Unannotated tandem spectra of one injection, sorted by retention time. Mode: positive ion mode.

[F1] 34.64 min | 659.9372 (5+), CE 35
263.167  132, 617.228  127, 627.539  146, 643.497  134, 646.202  220
649.575  360, 705.852  415, 741.573  200, 746.219  398, 750.587  691
755.049  999, 755.832  160, 759.503  906, 760.206  157

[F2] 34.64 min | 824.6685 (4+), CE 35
743.898  177, 763.409  353, 770.980  999, 779.871  123, 797.875  130
799.394  136, 802.330  158, 804.104  107, 807.021  653, 811.482  599
940.294  139, 1027.277  113, 1978.132  121, 1984.099  252

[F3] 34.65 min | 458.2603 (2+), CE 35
132.970  28, 427.445  22, 428.311  21, 440.022  31, 444.290  999
445.413  64, 449.433  95, 472.334  903, 473.306  60, 557.274  38
569.344  37, 670.530  72, 783.514  954, 784.620  108

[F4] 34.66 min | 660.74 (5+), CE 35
617.135  113, 646.054  142, 649.570  333, 698.257  183, 705.399  228
706.061  211, 714.062  110, 741.612  205, 746.032  230, 750.589  458
755.167  999, 759.716  841, 1931.002  178, 1980.467  323

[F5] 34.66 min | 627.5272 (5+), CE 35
263.137  56, 594.914  63, 617.044  62, 682.118  59, 686.740  80
698.077  100, 701.148  68, 705.628  299, 709.987  141, 714.598  631
719.044  999, 1977.775  76, 1983.417  64, 1999.371  99

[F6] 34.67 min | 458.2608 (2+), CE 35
133.055  29, 383.275  40, 410.243  27, 426.532  28, 444.357  899
445.556  39, 449.398  190, 472.316  894, 473.293  62, 557.494  33
569.368  28, 670.432  64, 783.550  999, 784.588  118

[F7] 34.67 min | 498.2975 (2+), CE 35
244.186  319, 416.325  23, 425.350  51, 440.224  59, 480.641  33
489.486  999, 539.389  71, 553.314  21, 556.280  103, 734.702  132
735.563  395, 736.591  37, 752.484  777, 753.509  85

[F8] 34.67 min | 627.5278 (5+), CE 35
263.233  81, 594.685  77, 617.229  63, 682.220  102, 686.512  69
698.093  108, 705.510  320, 709.978  217, 714.464  728, 719.000  999
1929.060  63, 1963.209  76, 1983.450  329, 1996.324  169

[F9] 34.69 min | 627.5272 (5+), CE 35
263.106  98, 617.067  56, 678.390  59, 682.093  96, 698.039  178
705.490  430, 710.054  272, 714.446  928, 719.010  999, 1906.483  114
1947.010  433, 1983.993  465, 1987.523  158, 1997.016  92

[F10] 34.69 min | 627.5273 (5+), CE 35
263.087  69, 594.730  46, 617.156  63, 678.474  48, 682.430  43
686.666  77, 698.336  83, 705.589  372, 710.014  209, 714.548  737
719.009  999, 1883.957  51, 1933.725  40, 1973.203  69

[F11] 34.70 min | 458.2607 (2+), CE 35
383.267  49, 410.336  42, 427.257  59, 444.292  977, 445.339  53
449.216  137, 450.022  41, 472.395  919, 473.453  73, 557.332  45
670.515  118, 671.582  40, 783.539  999, 784.551  118

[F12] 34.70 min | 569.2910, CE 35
210.092  26, 245.087  42, 323.189  592, 353.263  148, 371.318  40
389.281  55, 407.203  22, 478.972  35, 532.606  68, 533.329  500
539.613  21, 551.242  999, 557.408  54, 560.176  32

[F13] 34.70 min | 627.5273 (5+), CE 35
263.133  75, 594.936  76, 611.289  64, 617.081  80, 686.719  76
698.009  114, 705.619  352, 710.228  192, 714.635  877, 719.076  999
1875.695  87, 1961.423  73, 1972.729  72, 1999.970  114

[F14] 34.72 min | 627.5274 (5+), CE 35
263.235  87, 594.825  85, 617.014  110, 698.158  113, 705.614  493
710.108  231, 714.593  999, 719.073  912, 1932.159  278, 1941.420  232
1974.181  225, 1985.118  637, 1985.962  199, 1999.655  130

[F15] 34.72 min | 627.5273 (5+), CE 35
263.159  81, 594.989  77, 617.000  108, 698.040  105, 705.446  474
709.895  294, 714.513  769, 718.972  999, 1873.552  290, 1936.170  93
1946.662  203, 1954.284  245, 1987.932  108, 1997.756  208

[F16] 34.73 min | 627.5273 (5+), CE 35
263.178  88, 611.152  62, 617.017  75, 673.459  63, 686.572  95
697.884  102, 705.429  516, 709.880  175, 714.389  794, 718.998  999
1835.846  115, 1935.622  122, 1943.320  145, 1973.806  279

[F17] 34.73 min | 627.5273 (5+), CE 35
263.139  98, 595.063  100, 611.147  58, 617.120  125, 673.270  50
678.881  66, 682.543  79, 686.648  51, 698.022  139, 701.082  51
705.610  394, 710.161  271, 714.616  860, 719.063  999

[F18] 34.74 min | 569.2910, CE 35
245.191  41, 323.183  659, 353.336  147, 371.200  47, 389.301  33
478.677  28, 487.749  29, 533.272  461, 551.290  999

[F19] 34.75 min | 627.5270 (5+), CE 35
263.194  94, 594.969  92, 611.137  80, 617.119  172, 673.363  55
678.491  63, 681.943  86, 686.811  86, 698.119  136, 705.613  397
710.216  264, 714.602  904, 719.219  999, 1993.373  84

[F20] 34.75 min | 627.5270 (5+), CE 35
263.221  93, 591.291  77, 616.945  216, 678.181  112, 684.291  84
686.542  85, 697.829  192, 705.461  578, 709.810  343, 714.393  999
718.916  936, 1969.161  224, 1989.831  88, 1997.376  133

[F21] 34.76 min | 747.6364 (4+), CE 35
734.433  282, 918.801  476, 924.716  999, 1775.923  115, 1915.961  98
1927.756  84, 1935.134  226, 1939.206  86, 1951.533  139, 1955.536  236
1959.723  165, 1995.346  88, 1997.268  321, 1999.769  600

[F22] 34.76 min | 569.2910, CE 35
245.191  55, 323.306  692, 353.327  154, 371.295  36, 389.196  50
478.874  25, 487.408  24, 533.234  552, 551.216  999

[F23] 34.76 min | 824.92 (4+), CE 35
743.926  381, 763.431  356, 770.938  999, 802.494  204, 807.018  376
811.568  271, 1800.409  576, 1947.771  476, 1962.079  208, 1971.920  247
1984.677  400, 1986.178  274, 1989.598  420, 1991.953  770

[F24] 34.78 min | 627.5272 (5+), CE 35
263.164  84, 611.147  141, 613.433  99, 617.008  180, 678.274  90
682.043  87, 697.936  238, 705.421  653, 709.926  339, 714.451  999
718.912  859, 1944.019  198, 1986.410  104, 1999.655  178

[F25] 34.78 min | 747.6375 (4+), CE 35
689.483  74, 734.249  144, 804.034  71, 852.695  70, 857.011  69
912.794  121, 918.672  540, 924.639  999, 942.577  67, 1913.336  122
1928.842  185, 1940.594  272, 1981.933  263, 1988.714  66

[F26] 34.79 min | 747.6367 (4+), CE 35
693.740  50, 729.734  48, 734.271  59, 810.029  47, 833.748  56
852.784  75, 912.682  63, 918.847  339, 924.837  999, 935.434  48
1943.886  102, 1966.152  47, 1985.171  61, 1986.164  170

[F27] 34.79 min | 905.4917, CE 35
428.140  33, 512.107  33, 577.025  33, 660.142  31, 681.553  73
699.340  139, 705.506  51, 717.415  206, 734.433  92, 752.298  532
770.417  781, 788.420  999, 869.336  189, 887.487  185

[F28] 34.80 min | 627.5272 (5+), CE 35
263.190  91, 594.991  111, 617.165  250, 682.168  95, 687.133  108
698.204  187, 700.934  74, 705.520  486, 706.239  89, 710.136  340
714.560  894, 719.183  999, 1968.885  300, 1998.894  290

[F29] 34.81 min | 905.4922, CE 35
529.379  41, 598.323  37, 681.331  104, 699.337  196, 717.417  179
734.403  84, 752.368  573, 753.505  40, 760.367  36, 770.304  806
788.390  999, 851.484  50, 869.492  198, 887.408  179

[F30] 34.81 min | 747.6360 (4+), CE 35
734.277  176, 852.801  166, 918.703  510, 924.770  999, 1879.012  207
1941.521  187, 1956.130  188, 1960.390  730, 1965.741  614, 1977.344  216
1979.925  793, 1984.529  429, 1992.867  937, 1994.419  162

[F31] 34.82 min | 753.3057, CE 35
296.218  59, 377.145  44, 378.118  45, 394.166  232, 395.260  224
465.200  282, 475.331  184, 493.140  999, 508.329  523, 578.326  95
606.282  595, 637.425  53, 655.438  507, 735.432  512

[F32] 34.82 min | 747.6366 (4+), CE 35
734.413  141, 809.893  85, 852.859  83, 870.719  67, 912.767  84
918.933  422, 924.863  999, 1884.255  72, 1890.604  333, 1943.721  62
1967.813  95, 1995.594  51, 1996.776  122, 1999.617  257

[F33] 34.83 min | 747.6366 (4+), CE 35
734.291  242, 809.968  110, 842.560  114, 918.495  405, 924.592  999
1921.590  113, 1936.188  135, 1947.120  122, 1948.328  188, 1971.159  187
1988.177  415, 1989.839  317, 1992.357  164, 1997.009  195

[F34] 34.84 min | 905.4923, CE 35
529.144  29, 616.388  37, 681.368  108, 682.550  45, 699.351  139
717.474  125, 734.182  63, 752.335  404, 753.284  48, 769.811  41
770.417  699, 788.448  999, 869.457  137, 887.586  152

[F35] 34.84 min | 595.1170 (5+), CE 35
263.172  40, 562.533  45, 646.401  66, 666.388  24, 674.002  37
678.603  999, 702.741  23, 1814.185  127, 1913.977  22, 1961.201  26
1980.565  55, 1987.774  43

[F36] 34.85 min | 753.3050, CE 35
296.110  60, 367.307  65, 394.196  193, 395.309  226, 465.151  306
475.193  256, 493.221  999, 508.354  575, 578.295  98, 588.448  58
606.325  574, 655.412  557, 735.386  496, 738.548  63

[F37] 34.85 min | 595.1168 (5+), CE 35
263.217  35, 500.153  22, 562.430  34, 646.187  102, 666.629  30
673.978  30, 678.487  999, 702.770  21, 1912.542  43, 1915.230  21
1922.906  22, 1970.111  24, 1987.934  75, 1990.966  63

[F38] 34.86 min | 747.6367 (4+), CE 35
734.508  107, 833.761  87, 852.787  112, 918.694  246, 924.897  725
1905.498  148, 1941.989  135, 1970.085  156, 1975.086  166, 1981.772  175
1986.362  208, 1987.195  259, 1988.361  999, 1990.483  96

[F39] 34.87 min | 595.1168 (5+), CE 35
263.095  38, 500.045  25, 562.416  41, 646.191  77, 674.082  33
678.485  999, 1960.026  59, 1969.950  45, 1976.532  33, 1992.648  46

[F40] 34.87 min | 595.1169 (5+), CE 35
263.197  37, 500.132  23, 562.510  34, 646.307  78, 674.125  21
678.544  999, 679.672  24, 702.975  23, 1877.655  21, 1915.951  47
1936.870  22, 1937.540  29, 1964.571  28

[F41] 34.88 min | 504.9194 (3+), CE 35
440.297  21, 449.441  221, 455.435  30, 485.480  56, 624.079  65
633.024  158, 673.721  73, 682.640  999

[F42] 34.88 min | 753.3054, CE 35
265.105  85, 367.193  77, 394.147  307, 395.205  360, 465.099  224
475.176  258, 493.162  999, 508.302  669, 578.391  98, 588.409  71
606.266  663, 655.326  508, 717.634  72, 735.418  476

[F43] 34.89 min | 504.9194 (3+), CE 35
440.123  26, 449.513  227, 455.397  41, 485.412  67, 624.093  56
633.082  170, 673.503  51, 674.141  40, 682.679  999, 683.524  76

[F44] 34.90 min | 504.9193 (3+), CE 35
440.226  24, 446.033  20, 449.361  185, 455.463  30, 485.477  38
623.791  24, 632.932  136, 633.585  45, 673.768  84, 682.604  999

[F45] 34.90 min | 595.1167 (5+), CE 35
263.194  26, 562.267  26, 646.280  91, 673.916  29, 678.492  999
679.225  28, 702.746  34, 1919.389  43, 1938.142  39, 1947.403  47
1948.245  46, 1958.747  95, 1980.089  29, 1983.674  67

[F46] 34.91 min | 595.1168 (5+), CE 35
263.178  33, 562.498  45, 646.330  42, 678.577  999, 1946.283  57
1993.787  41, 1995.452  43, 1999.464  20

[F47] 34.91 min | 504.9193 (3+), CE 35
149.956  24, 440.348  53, 449.478  386, 455.290  61, 485.226  89
485.904  36, 490.076  35, 544.446  24, 623.893  34, 624.593  69
633.072  247, 673.718  195, 682.479  999, 683.210  824

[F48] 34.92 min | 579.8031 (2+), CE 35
427.461  105, 444.281  931, 445.284  107, 499.816  133, 505.026  387
513.968  516, 562.510  323, 570.993  999, 697.637  144, 698.415  567
715.411  988, 716.562  155, 896.430  92, 1026.561  107

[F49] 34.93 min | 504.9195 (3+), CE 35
449.379  156, 455.474  23, 485.326  36, 624.144  53, 632.921  89
633.567  26, 673.622  94, 682.611  999

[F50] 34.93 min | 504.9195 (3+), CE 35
449.475  182, 455.384  27, 485.544  54, 624.104  57, 633.158  139
673.631  88, 682.679  999, 683.530  44

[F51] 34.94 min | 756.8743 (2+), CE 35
397.253  158, 544.406  999, 545.346  97, 631.430  101, 633.060  223
673.404  278, 674.101  257, 682.612  903, 739.636  155, 748.310  129
969.524  914, 970.537  320, 1116.584  384, 1117.580  117

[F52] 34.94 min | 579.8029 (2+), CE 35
444.289  665, 496.055  117, 500.131  86, 504.905  378, 513.941  474
561.819  97, 562.684  202, 570.992  999, 697.510  123, 698.423  396
699.416  79, 715.453  850, 716.376  108, 1009.616  79

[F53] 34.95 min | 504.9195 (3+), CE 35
440.289  25, 449.560  183, 455.303  28, 485.450  48, 624.140  38
633.131  123, 673.648  81, 674.466  26, 682.669  999, 683.537  166

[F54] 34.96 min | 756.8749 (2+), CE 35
269.183  105, 397.193  112, 544.289  818, 545.416  113, 673.404  241
674.077  312, 682.653  737, 742.080  98, 969.477  999, 970.614  278
1116.614  281, 1117.545  110, 1227.749  142, 1244.708  88

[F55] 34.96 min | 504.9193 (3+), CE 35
440.189  36, 449.495  224, 455.390  38, 485.505  60, 624.132  44
633.120  132, 633.980  23, 673.422  51, 674.049  34, 682.658  999
683.529  149

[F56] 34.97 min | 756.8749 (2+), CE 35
544.373  887, 545.301  229, 632.945  115, 673.636  446, 674.352  143
682.676  999, 683.733  108, 742.177  132, 748.338  213, 969.504  877
970.484  517, 1116.658  309, 1117.658  186, 1228.724  143

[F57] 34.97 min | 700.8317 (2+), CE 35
577.993  32, 586.743  999, 587.480  70, 588.558  26, 960.584  57
961.625  65, 1171.799  28, 1172.723  28

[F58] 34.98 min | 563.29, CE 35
359.217  21, 377.235  31, 449.351  122, 509.347  999, 527.339  26
545.139  158

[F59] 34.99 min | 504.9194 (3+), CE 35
449.452  188, 450.086  35, 455.404  45, 485.292  39, 486.151  26
624.105  39, 632.888  76, 633.627  78, 673.663  81, 682.697  999
683.608  130

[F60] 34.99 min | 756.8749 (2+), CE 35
397.284  125, 544.376  861, 545.455  170, 673.378  226, 673.998  384
682.429  488, 683.159  296, 739.701  172, 748.315  184, 969.550  999
970.665  272, 1116.692  349, 1227.548  112, 1228.644  114

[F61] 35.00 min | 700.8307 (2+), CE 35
577.939  53, 586.731  999, 587.530  171, 685.879  31, 751.464  25
961.677  83, 962.567  24, 1172.631  40

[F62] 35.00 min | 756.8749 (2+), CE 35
397.285  209, 544.369  999, 545.315  214, 632.797  135, 673.678  491
682.383  432, 683.003  388, 739.407  139, 748.270  128, 969.518  918
970.532  517, 1116.568  364, 1117.629  203, 1227.616  119

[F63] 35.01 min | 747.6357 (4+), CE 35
693.253  176, 729.264  254, 852.700  185, 918.681  290, 924.532  909
1870.159  190, 1895.144  259, 1902.641  189, 1925.593  172, 1945.352  255
1954.048  156, 1965.438  999, 1968.533  622, 1988.669  289

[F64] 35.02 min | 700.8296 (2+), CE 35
578.064  42, 586.885  999, 751.521  22, 960.763  25, 961.573  48
1172.738  27

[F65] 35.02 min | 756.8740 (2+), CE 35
397.236  150, 544.360  877, 545.433  178, 633.249  247, 673.635  339
674.567  105, 682.639  999, 692.348  96, 969.516  763, 970.479  298
971.557  94, 1116.528  286, 1117.625  129, 1244.635  84

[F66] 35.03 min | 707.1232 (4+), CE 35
689.583  56, 693.869  156, 750.073  40, 755.886  79, 779.431  53
803.513  47, 809.516  56, 852.622  50, 858.573  51, 864.651  299
870.688  999, 1886.865  38, 1943.260  261, 1968.242  74

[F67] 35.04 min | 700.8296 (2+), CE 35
587.027  999, 588.202  26, 751.395  23, 961.044  30, 961.696  33
1172.574  44

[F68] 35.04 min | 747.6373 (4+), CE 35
734.326  275, 918.595  538, 924.620  999, 1892.900  124, 1920.182  153
1975.040  346, 1980.225  351, 1981.160  169, 1985.286  245, 1989.865  280
1992.740  207, 1994.341  533, 1995.593  706, 1999.921  167

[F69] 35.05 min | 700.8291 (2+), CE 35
578.137  30, 586.993  999, 588.022  41, 751.467  20, 960.942  24
961.663  54, 962.678  42, 1172.762  27

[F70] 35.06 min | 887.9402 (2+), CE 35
740.582  81, 764.931  399, 771.319  111, 779.922  999, 789.210  114
798.022  410, 806.942  220, 812.907  118, 869.833  278, 870.485  251
874.133  80, 1415.637  135, 1510.838  105, 1528.819  201

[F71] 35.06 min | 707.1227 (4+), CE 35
689.190  87, 693.966  152, 749.947  62, 756.094  93, 858.644  93
864.796  314, 870.725  999, 881.554  60, 1895.601  68, 1958.174  229
1973.551  363, 1986.650  84, 1989.185  157, 1993.773  72

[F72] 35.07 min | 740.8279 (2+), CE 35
632.808  297, 650.974  716, 659.928  999, 692.109  286, 704.445  289
713.900  541, 720.242  247, 722.706  769, 724.917  304, 726.132  314
727.141  436, 795.074  354, 859.621  303, 884.689  271

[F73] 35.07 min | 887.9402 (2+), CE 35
731.968  141, 765.136  625, 779.965  999, 780.614  612, 789.868  202
798.151  682, 807.012  444, 813.480  126, 821.825  129, 861.266  209
870.051  392, 870.698  482, 1224.916  139, 1528.660  174

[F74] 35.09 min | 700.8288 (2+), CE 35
578.261  25, 587.044  999, 588.135  23, 751.366  28, 961.537  67
962.555  28, 1172.529  35

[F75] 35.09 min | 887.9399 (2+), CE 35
713.944  206, 725.994  199, 740.582  189, 764.931  403, 771.255  140
779.922  999, 780.631  140, 798.081  563, 807.001  260, 826.017  119
869.801  395, 870.539  184, 1510.766  163, 1528.584  114

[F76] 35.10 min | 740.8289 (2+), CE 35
632.783  517, 650.765  541, 659.797  999, 699.521  208, 716.544  191
722.657  514, 725.239  193, 726.894  382, 729.702  193, 731.370  182
763.075  182, 835.484  190, 859.304  255, 914.586  274

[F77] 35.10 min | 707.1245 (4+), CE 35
689.155  122, 694.018  140, 779.773  75, 853.031  78, 858.482  78
864.784  373, 870.711  999, 1928.362  213, 1971.796  154, 1978.668  73
1981.178  661, 1984.917  80, 1995.434  162, 1997.581  142

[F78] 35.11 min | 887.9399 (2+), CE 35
714.156  89, 732.128  124, 756.144  115, 765.167  529, 780.213  999
789.239  173, 798.223  266, 807.247  384, 813.199  125, 827.488  88
870.209  313, 870.942  169, 1132.317  85, 1510.710  88

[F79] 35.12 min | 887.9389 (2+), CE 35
732.112  180, 740.537  254, 756.646  123, 764.978  523, 765.602  144
771.274  260, 779.944  999, 780.593  591, 789.344  258, 798.272  715
807.200  397, 813.216  122, 870.210  765, 870.977  186

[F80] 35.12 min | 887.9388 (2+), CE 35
732.104  72, 764.943  303, 771.034  79, 779.881  999, 789.229  135
798.078  416, 806.913  206, 812.978  95, 861.103  134, 869.295  74
870.162  419, 1397.412  81, 1510.689  91, 1528.793  118

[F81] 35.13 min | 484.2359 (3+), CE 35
370.840  29, 402.403  33, 412.384  99, 418.478  263, 424.452  241
430.428  94, 459.988  55, 472.580  75, 608.910  31, 618.517  33
627.078  413, 636.065  999, 644.936  400, 645.576  145

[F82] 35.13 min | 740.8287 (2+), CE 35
624.027  167, 632.800  398, 637.936  186, 641.619  210, 650.830  642
659.548  355, 667.885  275, 694.362  206, 713.799  311, 722.592  999
729.414  274, 805.492  222, 915.140  169, 932.219  161

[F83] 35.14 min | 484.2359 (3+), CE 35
412.472  79, 418.547  215, 424.500  242, 430.501  100, 460.002  45
472.450  129, 609.093  36, 618.154  43, 627.135  408, 627.986  33
636.102  999, 637.036  73, 645.085  357, 646.044  23

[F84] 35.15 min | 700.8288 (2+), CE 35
587.155  999, 588.072  151, 651.381  34, 961.549  37, 962.546  56
1172.648  28, 1173.589  41

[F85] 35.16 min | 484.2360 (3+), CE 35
402.590  29, 412.351  54, 413.129  24, 418.423  234, 424.500  234
430.474  105, 450.736  31, 472.316  71, 617.941  40, 626.873  298
627.491  165, 636.092  999, 644.927  330, 645.587  109

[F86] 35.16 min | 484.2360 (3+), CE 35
379.667  56, 412.626  103, 418.533  374, 424.431  464, 430.387  155
451.128  54, 472.471  247, 617.850  92, 618.687  49, 627.128  729
635.914  999, 636.517  743, 645.121  738, 645.966  56

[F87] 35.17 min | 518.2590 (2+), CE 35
214.953  26, 411.342  999, 466.855  25, 471.737  33, 480.842  258
508.589  27, 509.444  40, 821.577  152

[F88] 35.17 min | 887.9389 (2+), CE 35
732.313  239, 765.209  741, 766.029  307, 771.742  450, 780.206  999
780.844  641, 789.659  175, 798.261  823, 799.038  333, 806.892  284
807.607  167, 827.568  301, 870.524  704, 1132.741  226

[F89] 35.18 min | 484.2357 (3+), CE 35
406.515  21, 412.378  36, 418.393  198, 424.450  321, 430.296  81
459.927  33, 472.424  154, 609.004  38, 618.131  81, 627.013  467
636.042  999, 645.097  426

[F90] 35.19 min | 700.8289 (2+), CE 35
578.057  22, 587.093  999, 588.007  119, 961.569  63, 962.594  25
1172.628  36, 1173.766  23

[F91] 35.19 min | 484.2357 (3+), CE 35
353.208  35, 412.475  100, 418.469  318, 424.478  351, 430.389  159
472.374  260, 603.283  35, 609.023  53, 618.109  77, 626.962  455
627.705  188, 635.896  999, 636.514  751, 645.120  581

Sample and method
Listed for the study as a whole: food metagenome, blank sample
MS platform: LTQ-FT (Thermo Fisher Scientific)
Sample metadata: organism: food metagenome; food: Lactic acid bacteria beverages
Project: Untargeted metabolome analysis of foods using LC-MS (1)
